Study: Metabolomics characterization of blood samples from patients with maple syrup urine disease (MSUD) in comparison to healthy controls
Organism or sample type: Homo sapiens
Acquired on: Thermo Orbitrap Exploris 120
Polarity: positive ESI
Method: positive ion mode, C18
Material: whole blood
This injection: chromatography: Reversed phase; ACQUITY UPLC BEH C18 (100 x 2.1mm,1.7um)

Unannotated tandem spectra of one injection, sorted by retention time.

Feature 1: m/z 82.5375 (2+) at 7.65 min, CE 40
m/z 53.0194: 22 | 55.0547: 21 | 62.0243: 619 | 62.5249: 111 | 63.0229: 75 | 71.0295: 1000 | 71.5302: 151 | 72.0283: 136 | 80.0348: 31 | 100.0246: 102

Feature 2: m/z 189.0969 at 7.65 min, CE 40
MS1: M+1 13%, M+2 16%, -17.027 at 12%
m/z 68.9826: 527 | 69.9834: 61 | 86.9930: 1000 | 87.9939: 116 | 105.0034: 687 | 106.0044: 82 | 123.0138: 34 | 129.0402: 52 | 147.0502: 342 | 148.0514: 56 | 165.0607: 40

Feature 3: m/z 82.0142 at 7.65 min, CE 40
m/z 53.0190: 27 | 62.0243: 682 | 71.0295: 1000 | 80.0346: 27 | 82.0141: 230

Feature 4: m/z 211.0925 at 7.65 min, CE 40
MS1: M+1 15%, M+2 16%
m/z 68.9826: 517 | 69.9835: 51 | 82.0141: 239 | 83.0149: 30 | 86.9930: 734 | 87.9940: 80 | 100.0245: 130 | 105.0034: 366 | 106.0045: 53 | 110.0088: 494 | 111.0099: 70 | 123.0142: 22 | 128.0191: 1000 | 129.0202: 142 | 129.0402: 82 | 146.0292: 56 | 146.9820: 30 | 147.0500: 548 | 148.0520: 69 | 151.0350: 64 | 164.9908: 88 | 165.0601: 79 | 170.0657: 127 | 182.9565: 24 | 192.9417: 21

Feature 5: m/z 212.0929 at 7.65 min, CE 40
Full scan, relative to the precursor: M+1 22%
m/z 55.0546: 96 | 68.9827: 301 | 69.9833: 394 | 70.9802: 366 | 82.0141: 106 | 83.0152: 212 | 84.0116: 146 | 86.9931: 401 | 87.9939: 608 | 88.9905: 526 | 101.0253: 126 | 102.0217: 108 | 105.0034: 239 | 106.0044: 379 | 107.0010: 305 | 110.0087: 177 | 111.0101: 439 | 112.0062: 346 | 128.0190: 382 | 129.0206: 1000 | 130.0168: 826 | 147.0506: 419 | 148.0264: 67 | 148.0512: 568 | 149.0472: 405 | 152.0373: 66 | 165.9917: 85 | 166.0620: 67 | 167.0591: 70 | 170.0666: 124 | 171.0692: 124 | 172.0635: 104 | 184.9603: 92 | 190.9881: 76 | 201.0975: 62 | 202.9732: 81

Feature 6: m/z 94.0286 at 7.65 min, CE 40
m/z 53.0191: 36 | 62.0243: 868 | 63.0230: 121 | 71.0296: 1000 | 72.0282: 148 | 82.0141: 206 | 83.0151: 30 | 84.0115: 22

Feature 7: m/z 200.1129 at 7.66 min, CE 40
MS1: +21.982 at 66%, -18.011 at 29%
m/z 58.9539: 244 | 68.9826: 44 | 76.9643: 576 | 82.9831: 44 | 94.9748: 86 | 98.9780: 351 | 99.0293: 251 | 99.9800: 577 | 116.9886: 408 | 117.0396: 516 | 117.9904: 1000 | 118.0410: 63 | 118.0639: 41 | 119.0725: 42 | 126.9724: 181 | 134.9988: 297 | 135.0499: 81 | 136.0008: 272 | 137.0212: 230 | 140.0559: 51 | 141.0064: 110 | 144.9830: 306 | 154.0415: 413 | 154.9674: 104 | 155.0302: 153 | 157.0705: 113 | 159.0157: 49 | 159.0501: 37 | 159.0851: 40 | 160.0368: 149 | 162.9934: 376 | 172.9777: 410 | 175.0306: 42 | 178.0483: 94 | 182.9625: 56 | 190.9883: 881

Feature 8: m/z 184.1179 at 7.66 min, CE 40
m/z 59.9991: 133 | 60.9511: 225 | 60.9959: 150 | 82.0142: 166 | 83.0152: 275 | 84.0116: 232 | 99.0293: 510 | 100.0269: 161 | 100.9757: 160 | 101.0261: 394 | 101.9773: 575 | 102.0219: 268 | 114.9561: 293 | 115.9643: 151 | 116.9721: 281 | 117.0397: 912 | 117.9800: 201 | 118.0408: 289 | 118.9861: 221 | 119.0190: 136 | 119.0375: 232 | 119.9876: 1000 | 120.0571: 146 | 135.0504: 140 | 135.9994: 250 | 136.9964: 257 | 137.9979: 245 | 141.0571: 141 | 145.0339: 150 | 145.9842: 177 | 146.9805: 176 | 157.0708: 310 | 163.9943: 268 | 164.9915: 295 | 173.9789: 187 | 174.9757: 193

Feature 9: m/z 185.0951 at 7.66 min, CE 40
m/z 58.9431: 116 | 60.9958: 292 | 68.9824: 126 | 84.0115: 457 | 84.9600: 1000 | 98.9618: 231 | 99.0293: 171 | 100.0308: 124 | 100.9758: 282 | 101.0265: 285 | 102.0220: 539 | 114.9563: 568 | 115.9641: 296 | 116.9719: 633 | 117.0395: 243 | 117.9795: 529 | 118.0407: 267 | 118.9860: 440 | 119.0370: 467 | 119.9874: 130 | 120.9883: 175 | 121.0528: 198 | 121.9846: 151 | 127.0240: 123 | 128.9698: 149 | 132.9672: 99 | 136.9961: 469 | 142.0532: 191 | 143.9586: 132 | 145.0339: 654 | 146.9807: 342 | 161.9688: 182 | 162.9938: 217 | 163.0447: 160 | 164.9915: 592 | 174.9758: 300

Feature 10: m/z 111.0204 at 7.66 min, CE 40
m/z 56.9653: 34 | 57.9353: 21 | 68.9826: 188 | 69.0704: 26 | 69.9834: 947 | 70.9801: 892 | 78.9993: 179 | 79.9969: 57 | 82.0142: 91 | 83.0151: 473 | 84.0116: 436 | 86.9932: 146 | 87.9937: 757 | 88.0047: 1000 | 88.9905: 700 | 89.0023: 322 | 97.0098: 128 | 98.0075: 29 | 98.9616: 29 | 100.0246: 76 | 101.0255: 500 | 102.0220: 420 | 105.0035: 71 | 106.0043: 371 | 107.0008: 364

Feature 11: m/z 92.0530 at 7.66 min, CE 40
m/z 66.0218: 250 | 71.0297: 386 | 72.0286: 252 | 80.0363: 268 | 82.0141: 1000 | 83.0154: 311 | 84.0120: 460 | 89.0021: 180

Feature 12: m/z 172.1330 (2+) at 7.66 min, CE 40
m/z 68.9826: 45 | 69.9834: 30 | 70.9800: 547 | 84.0116: 189 | 86.9930: 41 | 87.9940: 57 | 88.9904: 1000 | 90.9035: 27 | 102.0219: 121 | 105.0034: 24 | 106.0044: 40 | 107.0008: 677 | 112.0061: 263 | 125.0114: 39 | 130.0165: 489 | 131.0379: 27 | 131.9298: 48 | 148.0270: 23 | 149.0477: 199 | 149.9398: 28 | 167.0582: 20 | 180.9594: 44 | 190.9879: 44 | 208.9543: 21

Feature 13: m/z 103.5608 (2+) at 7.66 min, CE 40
m/z 62.0243: 424 | 62.5248: 69 | 63.0231: 51 | 71.0295: 1000 | 71.5302: 197 | 72.0281: 139 | 73.5322: 31 | 80.0349: 71 | 80.5356: 37 | 82.0141: 356 | 82.5374: 42 | 83.0149: 64 | 84.0116: 42 | 100.0245: 391 | 101.0253: 56 | 102.0220: 51 | 118.0348: 37

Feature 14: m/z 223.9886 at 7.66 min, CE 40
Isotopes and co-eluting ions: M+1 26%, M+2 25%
m/z 98.9780: 137 | 99.9788: 29 | 116.9883: 149 | 117.9892: 28 | 126.9726: 76 | 134.9987: 87 | 144.9830: 125 | 145.9838: 28 | 154.9673: 54 | 162.9935: 136 | 163.9950: 28 | 172.9778: 184 | 173.9789: 43 | 182.9618: 29 | 190.9883: 341 | 191.9893: 80 | 200.9725: 440 | 201.9736: 106 | 218.9831: 1000 | 219.9842: 245

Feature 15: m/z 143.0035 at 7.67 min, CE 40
m/z 58.0658: 28 | 58.9984: 103 | 59.9991: 239 | 60.9511: 612 | 60.9959: 289 | 61.9514: 49 | 77.0092: 24 | 78.0095: 59 | 79.0061: 61 | 82.0144: 38 | 83.0151: 121 | 84.0117: 151 | 100.0288: 50 | 101.0258: 205 | 101.9772: 475 | 102.0218: 198 | 102.9784: 54 | 116.9724: 39 | 117.0400: 39 | 118.0410: 186 | 118.9678: 60 | 119.0370: 189 | 119.9876: 1000 | 120.0322: 28 | 120.0581: 28 | 120.9653: 54 | 120.9890: 126 | 121.0534: 40 | 136.0519: 35 | 137.0483: 37 | 137.9981: 300 | 138.9990: 31

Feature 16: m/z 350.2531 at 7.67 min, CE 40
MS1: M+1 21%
m/z 58.9987: 18 | 68.9827: 22 | 172.9789: 18 | 190.1088: 16 | 190.9886: 25 | 204.1243: 17 | 208.1169: 22 | 208.9547: 20 | 222.1328: 49 | 236.1492: 31 | 248.9354: 41 | 249.9343: 17 | 250.1637: 18 | 266.9484: 31 | 284.9102: 50 | 285.9130: 17 | 298.2010: 22 | 300.2165: 31 | 302.2314: 66 | 303.2320: 18 | 304.2465: 72 | 305.2508: 17 | 316.2094: 16 | 318.2254: 55 | 320.2424: 236 | 321.2446: 62 | 322.2575: 767 | 323.2600: 178 | 332.2417: 37 | 338.2553: 31 | 340.2687: 311 | 341.2702: 79 | 350.2523: 1000

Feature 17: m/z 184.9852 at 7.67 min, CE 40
m/z 59.9991: 116 | 60.9958: 199 | 83.0153: 179 | 84.0116: 340 | 84.9600: 1000 | 98.9616: 237 | 99.0293: 436 | 100.0284: 123 | 100.9760: 210 | 101.0260: 381 | 102.0218: 392 | 114.9562: 545 | 115.9642: 320 | 116.9720: 587 | 117.0396: 812 | 117.9796: 526 | 118.0411: 272 | 118.9861: 311 | 119.0370: 370 | 119.9874: 116 | 120.9888: 158 | 121.0526: 156 | 121.9846: 114 | 132.9669: 107 | 135.0503: 131 | 136.9963: 310 | 142.0535: 161 | 143.9587: 125 | 145.0340: 513 | 146.9805: 255 | 157.0707: 200 | 161.9687: 163 | 162.9941: 191 | 163.0455: 120 | 164.9912: 422 | 174.9758: 222

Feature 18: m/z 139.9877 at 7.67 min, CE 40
m/z 57.9353: 128 | 58.9539: 592 | 76.9642: 22 | 82.0141: 72 | 85.0764: 31 | 98.9617: 94 | 98.9997: 23 | 99.0292: 299 | 99.9801: 505 | 100.0235: 99 | 112.0869: 40 | 116.9718: 447 | 117.0089: 37 | 117.0396: 796 | 117.9905: 1000 | 118.0408: 130 | 128.0183: 35 | 135.0500: 144 | 136.0007: 267 | 136.0509: 26 | 139.9870: 41

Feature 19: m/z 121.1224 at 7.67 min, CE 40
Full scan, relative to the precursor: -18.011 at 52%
m/z 65.0394: 323 | 79.0546: 356 | 91.0540: 350 | 93.0699: 1000 | 106.9251: 305 | 107.0737: 347

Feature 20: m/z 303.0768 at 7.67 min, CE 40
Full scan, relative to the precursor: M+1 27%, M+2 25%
m/z 98.9779: 47 | 116.9882: 47 | 126.9724: 32 | 134.9989: 27 | 144.9829: 50 | 154.9671: 77 | 162.9937: 49 | 172.9778: 160 | 173.9791: 36 | 182.9623: 56 | 190.9883: 175 | 191.9893: 34 | 200.9726: 467 | 201.9737: 94 | 218.9832: 1000 | 219.9845: 204 | 237.9708: 28 | 243.0191: 66 | 261.0300: 285 | 262.0309: 63

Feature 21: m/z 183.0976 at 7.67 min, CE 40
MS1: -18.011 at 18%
m/z 58.9983: 520 | 60.9510: 117 | 77.0088: 80 | 82.0141: 995 | 83.0150: 96 | 98.9781: 232 | 99.0293: 486 | 99.9796: 92 | 100.0244: 1000 | 100.9817: 104 | 101.0254: 149 | 101.9772: 322 | 105.0336: 79 | 113.9637: 226 | 116.9885: 304 | 117.0396: 783 | 117.9899: 134 | 118.0360: 167 | 118.9907: 193 | 119.0549: 391 | 119.9876: 523 | 123.0402: 81 | 126.9726: 106 | 134.9988: 310 | 135.0497: 118 | 135.9999: 98 | 137.0660: 115 | 137.9980: 122 | 140.0554: 387 | 142.0714: 183 | 144.9830: 239 | 157.0711: 115 | 158.0656: 80 | 162.9934: 386 | 163.9941: 95 | 172.9777: 220

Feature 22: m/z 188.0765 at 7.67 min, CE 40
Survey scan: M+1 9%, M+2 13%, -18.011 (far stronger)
m/z 68.9826: 524 | 86.9930: 1000 | 100.0244: 31 | 105.0033: 666 | 110.0088: 40 | 123.0140: 37 | 128.0191: 87 | 129.0400: 53 | 146.0306: 55 | 147.0502: 364 | 165.0619: 39

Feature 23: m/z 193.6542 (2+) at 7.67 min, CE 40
m/z 55.0548: 127 | 57.0702: 37 | 68.9826: 74 | 69.0702: 86 | 69.9835: 39 | 70.9801: 53 | 83.0151: 38 | 84.0111: 38 | 111.0099: 80 | 112.0062: 89 | 112.5790: 37 | 114.5760: 96 | 121.5838: 120 | 128.0192: 48 | 128.5916: 44 | 129.0204: 179 | 130.0164: 195 | 130.5892: 37 | 133.9291: 37 | 147.0513: 51 | 152.6287: 52 | 161.1264: 70 | 161.6325: 190 | 162.1343: 55 | 170.0656: 95 | 170.1321: 48 | 170.6380: 1000 | 171.1391: 318 | 171.6380: 127 | 179.6434: 248 | 180.1444: 98 | 180.6433: 50 | 182.9570: 112 | 210.9518: 318 | 211.9521: 93 | 212.9486: 46

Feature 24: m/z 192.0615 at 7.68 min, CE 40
m/z 55.0547: 48 | 68.9826: 303 | 69.9834: 39 | 70.9800: 54 | 82.0141: 270 | 83.0153: 31 | 86.9930: 164 | 87.9941: 32 | 88.9903: 66 | 90.9032: 20 | 100.0246: 152 | 105.0033: 43 | 107.0009: 36 | 107.9597: 29 | 110.0087: 449 | 111.0100: 61 | 128.0191: 1000 | 129.0204: 116 | 136.9518: 27 | 146.0295: 63 | 147.0503: 50 | 151.0357: 43 | 161.1262: 35 | 164.9467: 37 | 170.0654: 62 | 170.1322: 26 | 181.9599: 58 | 182.9572: 125

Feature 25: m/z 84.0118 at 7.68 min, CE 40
m/z 56.9654: 29 | 63.0230: 470 | 72.0282: 1000 | 81.0333: 35 | 84.0117: 140

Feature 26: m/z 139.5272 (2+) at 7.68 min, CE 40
m/z 56.9653: 52 | 57.9353: 135 | 58.9539: 90 | 82.0142: 61 | 98.9616: 116 | 98.9986: 31 | 99.0292: 373 | 99.9802: 104 | 100.0241: 76 | 116.0124: 38 | 116.9717: 528 | 117.0093: 46 | 117.0396: 1000 | 117.9906: 198 | 128.0199: 35 | 135.0500: 199 | 136.0008: 56

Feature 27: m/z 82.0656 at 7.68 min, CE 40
m/z 53.0190: 24 | 55.0548: 31 | 62.0243: 679 | 71.0295: 1000 | 80.0348: 28

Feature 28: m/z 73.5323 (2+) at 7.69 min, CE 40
m/z 62.0243: 396 | 62.5250: 58 | 63.0231: 42 | 71.0295: 1000 | 71.5301: 143 | 72.0281: 100 | 80.0350: 38 | 82.0141: 172 | 83.0154: 22 | 84.0115: 23 | 100.0245: 172 | 101.0256: 30 | 102.0223: 22

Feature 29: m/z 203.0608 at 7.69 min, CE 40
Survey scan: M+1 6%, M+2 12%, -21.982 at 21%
m/z 58.9984: 135 | 59.9990: 59 | 60.9510: 287 | 78.9615: 612 | 82.0139: 71 | 96.9720: 110 | 99.0292: 104 | 100.0260: 84 | 100.9751: 101 | 101.0268: 83 | 101.9772: 586 | 117.0396: 204 | 118.0409: 92 | 118.9863: 130 | 119.0375: 79 | 119.0560: 128 | 119.9876: 1000 | 120.0561: 58 | 120.9893: 88 | 128.9709: 57 | 136.9972: 88 | 137.9980: 322 | 139.0189: 220 | 140.0560: 51 | 143.0028: 102 | 146.9807: 102 | 157.0284: 188 | 157.0692: 84 | 158.0720: 59 | 161.0145: 54 | 162.0347: 160 | 164.9917: 126 | 174.9762: 123 | 180.0454: 112 | 180.9590: 73 | 192.9862: 330

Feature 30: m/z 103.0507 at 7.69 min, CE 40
m/z 60.0814: 20 | 62.0243: 458 | 71.0295: 1000 | 80.0350: 70 | 82.0141: 423 | 83.0151: 57 | 100.0245: 404 | 101.0258: 55

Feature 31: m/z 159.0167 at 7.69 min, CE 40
m/z 58.9539: 477 | 58.9983: 167 | 75.9828: 29 | 76.9643: 812 | 77.0086: 37 | 82.0141: 122 | 84.9600: 45 | 94.9747: 165 | 99.0293: 239 | 99.9800: 556 | 100.0238: 134 | 100.9810: 33 | 116.9732: 20 | 117.0090: 20 | 117.0396: 567 | 117.9591: 21 | 117.9904: 1000 | 118.0408: 93 | 118.9918: 54 | 119.0370: 41 | 119.0554: 89 | 128.0194: 24 | 135.0500: 104 | 136.0008: 274 | 137.0006: 33 | 137.0216: 70 | 137.0662: 28 | 140.0554: 44 | 141.0054: 30 | 154.0116: 20 | 155.0329: 53 | 157.0704: 31

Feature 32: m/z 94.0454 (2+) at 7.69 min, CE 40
m/z 53.0190: 22 | 62.0243: 701 | 62.5249: 118 | 63.0229: 87 | 71.0295: 1000 | 71.5301: 180 | 72.0281: 131 | 73.5322: 21 | 80.0348: 23 | 82.0141: 146 | 82.5374: 25 | 100.0245: 79

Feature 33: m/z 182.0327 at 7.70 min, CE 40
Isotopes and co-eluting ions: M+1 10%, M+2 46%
m/z 56.9428: 53 | 58.9539: 237 | 58.9983: 260 | 59.9543: 33 | 77.0090: 42 | 82.0141: 504 | 97.9686: 51 | 98.9781: 97 | 99.0293: 198 | 99.9801: 615 | 100.0244: 507 | 100.9814: 76 | 105.0337: 91 | 113.9637: 227 | 116.9885: 156 | 117.0396: 352 | 117.9905: 1000 | 118.0342: 75 | 118.9915: 136 | 119.0552: 197 | 123.0406: 39 | 126.9725: 51 | 134.9986: 156 | 135.0497: 51 | 136.0007: 266 | 137.0016: 37 | 137.0657: 64 | 140.0554: 201 | 141.0062: 113 | 141.9583: 68 | 142.0714: 93 | 144.9828: 112 | 158.0658: 45 | 159.0171: 53 | 162.9935: 182 | 172.9776: 112

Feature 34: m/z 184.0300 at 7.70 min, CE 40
m/z 59.9991: 79 | 60.9510: 241 | 60.9957: 82 | 82.0143: 85 | 83.0149: 158 | 84.0116: 145 | 98.9615: 99 | 99.0293: 254 | 100.0252: 92 | 101.0083: 91 | 101.0255: 234 | 101.9772: 550 | 102.0220: 164 | 114.9557: 236 | 115.9641: 146 | 116.9719: 267 | 117.0395: 468 | 117.9775: 183 | 118.0410: 160 | 118.9867: 80 | 119.0185: 109 | 119.0368: 131 | 119.9876: 1000 | 120.0564: 80 | 120.9886: 89 | 135.0494: 90 | 135.9995: 99 | 136.9961: 103 | 137.9978: 261 | 141.0565: 94 | 143.0027: 123 | 145.0341: 98 | 145.9837: 78 | 157.0706: 163 | 163.9943: 111 | 164.9908: 118

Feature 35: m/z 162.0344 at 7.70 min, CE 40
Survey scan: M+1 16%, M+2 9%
m/z 58.9983: 46 | 59.9991: 76 | 60.9511: 516 | 60.9959: 138 | 61.9517: 52 | 68.9826: 30 | 77.0392: 23 | 78.9615: 1000 | 79.0064: 32 | 79.9622: 82 | 84.0115: 52 | 84.9599: 126 | 96.9720: 210 | 100.0291: 23 | 101.0272: 36 | 101.9773: 345 | 102.0221: 59 | 102.9789: 53 | 114.9815: 35 | 117.0403: 29 | 118.0410: 63 | 119.0376: 91 | 119.9877: 695 | 120.9889: 131 | 121.0522: 52 | 121.9847: 44 | 128.0186: 39 | 130.0166: 51 | 133.0283: 66 | 135.0452: 60 | 137.9980: 210 | 138.9986: 36 | 139.0194: 75 | 145.0351: 34 | 157.0296: 75 | 158.0721: 28

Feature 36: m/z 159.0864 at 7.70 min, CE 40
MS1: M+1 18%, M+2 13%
m/z 58.9539: 516 | 58.9983: 208 | 75.9825: 31 | 76.9643: 853 | 77.0084: 33 | 82.0141: 145 | 84.9599: 51 | 94.9747: 170 | 99.0292: 273 | 99.9800: 559 | 100.0238: 147 | 100.9811: 35 | 110.0088: 31 | 117.0396: 644 | 117.9904: 1000 | 118.0410: 106 | 118.9922: 56 | 119.0370: 43 | 119.0554: 110 | 128.0188: 45 | 135.0501: 99 | 136.0009: 274 | 137.0009: 34 | 137.0215: 62 | 137.0665: 35 | 140.0555: 46 | 141.0065: 27 | 155.0325: 56 | 157.0705: 30

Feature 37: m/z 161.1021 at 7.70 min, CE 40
m/z 58.9539: 61 | 58.9983: 513 | 59.9545: 122 | 59.9991: 103 | 60.9510: 524 | 68.9825: 99 | 76.9643: 117 | 77.0089: 106 | 77.9650: 270 | 78.9615: 837 | 82.0142: 101 | 86.9931: 60 | 95.9758: 58 | 96.9719: 164 | 99.0292: 155 | 100.0237: 76 | 100.9810: 92 | 101.0263: 118 | 101.9772: 502 | 110.0086: 179 | 117.0396: 392 | 118.0409: 92 | 118.9916: 203 | 119.0369: 158 | 119.0554: 154 | 119.9875: 1000 | 128.0190: 343 | 129.0205: 60 | 133.0648: 57 | 135.0504: 55 | 137.0015: 53 | 137.0674: 53 | 137.9981: 307 | 139.0191: 62 | 157.0281: 65 | 157.0706: 127

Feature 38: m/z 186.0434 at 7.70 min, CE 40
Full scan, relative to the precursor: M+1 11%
m/z 62.9484: 23 | 68.9826: 67 | 84.0119: 22 | 84.9600: 1000 | 85.9727: 75 | 86.9931: 59 | 99.0294: 57 | 100.9572: 27 | 101.0263: 34 | 102.0222: 23 | 102.9705: 65 | 103.9847: 157 | 105.0036: 30 | 116.9520: 71 | 117.0396: 108 | 117.9591: 33 | 118.0409: 28 | 118.9672: 83 | 119.0367: 62 | 119.9740: 65 | 121.9944: 271 | 125.9864: 54 | 126.9995: 33 | 127.0242: 43 | 135.0503: 21 | 140.0041: 54 | 145.0095: 222 | 145.0349: 296 | 146.0341: 37 | 159.0697: 21 | 162.9954: 66 | 163.0210: 42 | 163.0471: 70 | 163.9649: 22 | 164.0421: 35 | 180.9593: 25

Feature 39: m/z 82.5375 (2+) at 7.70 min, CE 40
m/z 53.0192: 29 | 55.0548: 59 | 62.0243: 653 | 62.5249: 100 | 63.0230: 77 | 71.0296: 1000 | 71.5302: 183 | 72.0282: 129 | 80.0351: 27 | 100.0245: 93

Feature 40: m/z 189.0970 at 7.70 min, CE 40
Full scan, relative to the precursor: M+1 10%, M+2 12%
m/z 68.9826: 528 | 69.9834: 67 | 84.9601: 23 | 86.9930: 1000 | 87.9939: 115 | 105.0034: 700 | 106.0042: 84 | 123.0140: 40 | 129.0397: 44 | 147.0501: 345 | 148.0512: 58 | 165.0611: 47
